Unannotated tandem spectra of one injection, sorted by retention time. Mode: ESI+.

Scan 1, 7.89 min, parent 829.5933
mass|I(rel)
825.638|6
606.588|6
568.327|6
535.297|6
499.294|7
497.356|7
495.357|11
493.211|7
473.271|7
471.332|7
460.297|7
453.295|7
450.314|6
447.292|8
444.271|6
441.234|9
425.267|6
413.326|9
411.298|6
404.282|19
403.281|100
389.278|6
385.268|7
384.263|6
383.705|8
372.258|18
371.255|41
365.230|6
363.291|8
358.240|8
357.240|7
350.276|20
349.271|16
349.184|6
299.053|6
285.276|6

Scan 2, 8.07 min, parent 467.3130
mass|I(rel)
467.311|100
444.463|4
417.285|4
413.211|4
376.300|3
347.152|4
337.980|4
326.232|3
319.182|3
314.156|4
293.163|4
257.058|4
251.170|4
243.204|4
239.129|4
231.091|4
225.164|3
215.173|4
203.098|4
201.091|4
192.065|5
187.105|4
171.083|3
165.063|5
151.046|3
150.129|3
141.058|5
138.136|4
124.110|4
123.038|4
119.077|3
111.079|5
109.097|4
105.068|3
97.061|3
91.054|5

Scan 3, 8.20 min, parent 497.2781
mass|I(rel)
497.280|100
495.315|21
494.361|21
463.231|18
441.213|38
431.318|16
415.157|16
408.219|18
310.106|17
259.236|17
252.043|17
243.104|17
238.133|15
234.159|15
226.140|17
221.134|23
220.001|15
217.083|19
209.079|16
201.059|19
198.095|18
170.063|17
167.102|20
166.081|16
165.045|19
163.147|16
161.100|16
145.103|27
143.081|24
125.055|17
123.111|18
121.098|17
121.026|17
120.085|35
109.097|21
81.067|16

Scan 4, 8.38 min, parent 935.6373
mass|I(rel)
891.980|8
584.343|11
545.348|11
511.352|8
510.291|8
503.373|18
498.311|8
497.306|8
497.068|9
491.076|8
482.325|10
481.325|15
480.314|80
479.313|100
475.341|8
463.371|8
458.319|10
447.314|8
443.328|8
423.330|8
403.027|8
379.290|11
367.170|10
359.222|11
353.298|9
345.206|9
344.199|9
307.110|10
267.121|10
224.089|8
224.065|9
209.100|9
191.022|11
178.080|9
153.093|12
105.066|8

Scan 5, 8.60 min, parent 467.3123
mass|I(rel)
467.309|100
465.322|11
443.504|6
440.123|6
411.324|6
371.297|6
350.292|7
350.110|7
325.395|11
287.193|7
285.235|6
272.003|7
269.184|6
242.150|6
241.118|7
240.116|6
237.141|6
229.197|8
225.125|8
223.137|7
219.217|7
219.111|7
215.180|7
211.146|7
192.180|6
182.968|7
179.116|7
177.100|7
158.087|9
157.108|7
157.083|6
151.112|7
137.059|6
135.048|9
123.082|7
97.100|8

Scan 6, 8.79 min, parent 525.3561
mass|I(rel)
525.356|100
523.355|6
523.293|7
522.343|6
509.331|8
493.329|10
489.366|6
452.357|6
449.292|7
446.329|11
437.322|6
395.180|7
388.253|7
374.667|6
356.268|10
355.262|8
311.151|6
303.152|6
279.115|8
271.152|7
244.141|7
236.902|7
235.119|7
206.056|7
199.152|6
192.074|13
191.102|6
187.146|7
180.062|6
177.164|7
173.136|6
160.037|8
147.116|9
131.036|6
123.040|7
113.023|7

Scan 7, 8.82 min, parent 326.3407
mass|I(rel)
326.338|100
285.292|10
285.165|8
268.145|12
257.261|9
256.261|76
223.108|10
215.267|10
200.199|5
200.137|16
186.180|14
184.199|12
181.082|11
172.172|15
158.156|12
152.008|11
136.081|12
116.104|13
111.079|11
102.081|13
88.073|15
85.065|16

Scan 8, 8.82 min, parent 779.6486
mass|I(rel)
760.597|6
609.274|5
443.349|3
439.324|4
439.228|7
438.325|25
437.323|100
437.220|5
435.332|6
433.270|6
408.376|3
399.347|5
390.271|3
368.320|19
367.317|80
367.184|3
366.709|3
366.305|14
365.304|17
365.063|4
349.270|4
297.145|3
233.187|3
179.175|3
147.109|3
117.093|4

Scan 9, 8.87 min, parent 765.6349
mass|I(rel)
718.547|12
570.495|24
520.294|12
495.313|12
444.685|13
438.228|14
424.336|16
423.328|13
423.299|13
421.306|18
399.328|28
399.192|12
394.305|37
393.297|100
368.360|13
368.318|38
367.317|79
366.301|29
365.307|20
351.249|15
340.106|12
317.192|12
299.163|12
284.195|15
282.896|15
282.258|14
280.263|12
258.724|13
233.074|14
223.164|12
203.143|12
184.072|14
141.096|12
140.068|14
123.088|15
49.966|12

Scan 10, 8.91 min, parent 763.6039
mass|I(rel)
729.459|6
632.393|6
591.453|5
570.333|5
548.608|7
531.353|5
456.257|5
455.252|16
436.314|6
423.211|5
415.269|7
395.305|8
394.339|8
394.299|33
393.296|100
392.993|5
391.285|5
389.860|5
367.311|8
356.240|6
351.226|7
344.914|6
344.007|5
296.056|5
289.275|6
284.175|5
266.779|5
264.137|5
256.118|5
248.997|6
230.137|6
225.006|5
201.137|7
140.051|5
125.057|8
93.086|5

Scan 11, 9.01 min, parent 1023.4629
mass|I(rel)
797.887|3
525.226|11
524.227|26
523.224|100
409.144|3
395.312|6
267.160|3
254.125|3

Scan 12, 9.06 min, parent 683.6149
mass|I(rel)
642.951|4
623.473|4
621.494|5
562.584|4
551.334|4
479.254|4
476.330|5
456.242|4
455.239|4
432.165|4
423.207|4
359.870|5
355.296|4
355.215|4
354.307|13
353.360|11
353.300|100
340.172|4
334.258|5
321.245|5
306.233|6
301.123|5
299.191|4
272.151|5
270.095|4
267.059|5
265.249|5
257.249|4
256.252|5
243.142|4
219.170|5
203.107|4
198.031|4
195.057|5
109.064|6
105.011|4

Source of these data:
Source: Porites
MS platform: maXis
Study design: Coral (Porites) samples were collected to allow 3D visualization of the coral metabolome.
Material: coral tissue
Title: 3D Coral Metabolomics
Keywords: coral
Repository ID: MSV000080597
